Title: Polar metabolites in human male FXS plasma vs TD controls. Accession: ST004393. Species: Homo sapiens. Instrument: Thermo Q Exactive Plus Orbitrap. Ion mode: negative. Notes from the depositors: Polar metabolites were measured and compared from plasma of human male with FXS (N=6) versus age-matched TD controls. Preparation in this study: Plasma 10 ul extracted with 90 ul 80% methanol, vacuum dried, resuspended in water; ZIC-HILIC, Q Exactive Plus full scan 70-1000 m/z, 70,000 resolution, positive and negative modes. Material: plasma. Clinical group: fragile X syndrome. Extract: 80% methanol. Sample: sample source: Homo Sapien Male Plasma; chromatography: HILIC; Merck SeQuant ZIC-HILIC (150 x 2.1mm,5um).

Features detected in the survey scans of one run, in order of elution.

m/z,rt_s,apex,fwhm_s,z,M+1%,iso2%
74.992,488,1.3e5,6,-,-,-
103.998,488,1.2e5,18,-,-,-
382.104,488,1.0e5,10,-,-,-
356.150,488,7.8e4,13,-,-,-
335.095,488,1.3e5,15,1,10,-
292.059,490,7.4e5,11,-,-,-
125.006,490,4.9e5,14,-,-,-
286.060,490,4.7e5,10,1,10,-
304.071,490,4.6e5,10,-,-,-
101.071,490,3.9e5,14,-,-,-
108.011,490,3.4e5,11,-,-,-
403.103,490,2.4e5,10,1,13,-
212.075,490,1.8e5,47,-,-,-
459.170,490,1.3e5,10,1,24,-
378.994,490,1.3e5,14,1,18,14
481.165,490,1.3e5,10,-,-,-
288.076,490,1.2e5,7,-,-,-
109.028,490,1.1e5,23,-,-,-
99.055,490,1.0e5,17,-,-,-
364.038,490,9.2e4,10,-,-,-
245.012,490,1.7e5,17,-,-,-
121.028,491,5.1e5,20,-,-,-
165.018,491,4.8e5,17,-,-,-
125.034,491,4.1e5,18,-,-,-
167.043,491,4.0e5,18,-,-,-
383.100,491,3.0e5,10,-,-,-
166.017,491,2.8e5,23,-,-,-
125.003,491,2.4e5,13,-,-,-
432.129,491,2.1e5,8,1,14,-
196.062,491,1.8e5,6,-,-,-
184.062,491,1.8e5,18,-,-,-
146.071,491,1.5e5,13,-,-,-
201.077,491,1.5e5,13,-,-,-
460.110,491,1.1e5,11,-,-,-
142.040,491,1.1e5,6,-,-,-
475.147,491,8.1e4,10,1,19,-
454.093,491,8.1e4,10,-,-,-
162.077,491,7.8e4,7,-,-,-
383.051,491,7.8e4,11,-,-,-
148.062,491,7.7e4,7,-,-,-
251.105,491,7.7e4,9,-,-,-
323.098,491,7.6e4,46,-,-,-
86.031,491,7.4e4,7,-,-,-
223.108,491,7.0e4,6,-,-,-
436.113,491,9.9e4,12,1,14,-
82.028,492,7.2e5,23,-,-,-
146.058,492,6.1e5,14,-,-,-
145.055,492,5.2e5,13,-,-,-
170.045,492,3.1e5,16,-,-,-
84.044,492,2.1e5,16,-,-,-
145.069,492,1.9e5,13,-,-,-
108.044,492,1.8e5,37,-,-,-
97.039,492,1.4e5,23,-,-,-
81.952,492,1.4e5,11,-,-,-
136.039,492,8.8e4,17,-,-,-
124.002,494,3.2e5,6,-,-,-
290.088,494,2.0e5,14,1,9,-
145.005,494,1.9e5,9,-,-,-
249.022,494,1.7e5,10,-,-,-
123.962,494,1.5e5,9,-,-,-
149.045,494,1.4e5,7,-,-,-
311.110,494,1.3e5,9,-,-,-
268.086,494,8.7e4,11,-,-,-
201.019,494,8.7e4,9,-,-,-
187.097,494,6.7e4,6,-,-,-
438.115,494,6.6e4,10,1,30,-
91.029,495,4.3e5,4,-,-,-
83.012,495,3.0e5,14,-,-,-
108.019,495,2.1e5,16,-,-,-
94.976,495,1.8e5,7,-,-,-
151.050,495,1.6e5,23,-,-,-
259.057,495,1.3e5,9,-,-,-
110.043,495,8.4e4,9,-,-,-
298.972,495,8.3e4,9,-,-,-
94.950,495,8.1e4,14,-,-,-
148.014,495,7.9e4,16,-,-,-
455.924,495,7.1e4,10,-,-,-
139.039,495,7.1e4,6,-,-,-
123.019,495,6.6e4,6,-,-,-
384.045,496,7.5e4,11,-,-,-
405.100,496,6.9e4,9,-,-,-
375.950,497,7.8e5,11,1,21,15
113.034,497,7.0e5,10,-,-,-
297.973,497,6.6e5,12,-,-,-
80.964,497,5.7e5,61,-,-,-
487.178,497,5.0e5,9,1,19,4
114.018,497,4.6e5,13,-,-,-
146.045,497,2.8e5,9,-,-,-
94.983,497,1.7e5,10,-,-,-
362.064,497,1.3e5,7,-,-,-
191.056,497,1.1e5,20,-,-,-
484.880,497,1.1e5,12,-,-,-
299.969,497,9.8e4,11,-,-,-
137.023,497,9.2e4,18,-,-,-
82.945,497,8.4e4,14,-,-,-
236.077,497,6.8e4,9,-,-,-
237.049,497,3.1e5,8,1,18,-
453.928,497,2.4e5,10,-,-,-
456.984,497,7.6e4,13,-,-,-
175.072,498,7.2e5,9,-,-,-
